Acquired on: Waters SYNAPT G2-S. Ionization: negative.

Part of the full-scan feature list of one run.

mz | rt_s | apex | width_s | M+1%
570.888 | 248 | 4.7e2 | 29 | -
692.834 | 248 | 4.3e2 | 26 | -
159.894 | 248 | 3.1e2 | 16 | -
754.803 | 248 | 3.0e2 | 31 | -
211.908 | 248 | 2.5e2 | 32 | -
397.860 | 249 | 3.9e2 | 55 | -
534.846 | 249 | 3.5e2 | 14 | -
644.849 | 249 | 3.3e2 | 31 | -
421.812 | 249 | 2.9e2 | 10 | -
376.880 | 250 | 3.9e2 | 51 | -
386.939 | 250 | 3.1e2 | 33 | -
728.853 | 250 | 3.0e2 | 13 | -
666.829 | 250 | 2.9e2 | 10 | -
444.891 | 250 | 2.5e2 | 12 | -
502.901 | 251 | 7.3e2 | 20 | -
444.865 | 251 | 6.5e2 | 44 | -
400.906 | 251 | 2.9e2 | 29 | -
580.839 | 253 | 6.9e2 | 16 | -
618.828 | 253 | 5.8e2 | 53 | -
206.899 | 253 | 3.4e2 | 6 | -
458.879 | 253 | 3.3e2 | 6 | -
796.831 | 255 | 4.2e2 | 11 | -
344.875 | 255 | 3.2e2 | 24 | -
246.936 | 255 | 2.7e2 | 16 | -
352.919 | 256 | 7.0e2 | 19 | -
722.819 | 256 | 3.2e2 | 9 | -
602.831 | 257 | 4.9e2 | 15 | -
290.887 | 257 | 3.6e2 | 15 | -
156.895 | 257 | 3.0e2 | 26 | -
194.940 | 257 | 3.0e2 | 69 | -
317.880 | 257 | 2.8e2 | 45 | -
556.878 | 258 | 4.2e2 | 19 | -
206.897 | 258 | 3.6e2 | 6 | -
181.976 | 258 | 3.5e2 | 17 | -
828.808 | 258 | 3.3e2 | 7 | -
460.867 | 258 | 3.3e2 | 11 | -
890.771 | 258 | 2.8e2 | 6 | -
594.851 | 258 | 2.7e2 | 6 | -
786.840 | 258 | 2.6e2 | 10 | -
624.850 | 258 | 2.5e2 | 11 | -
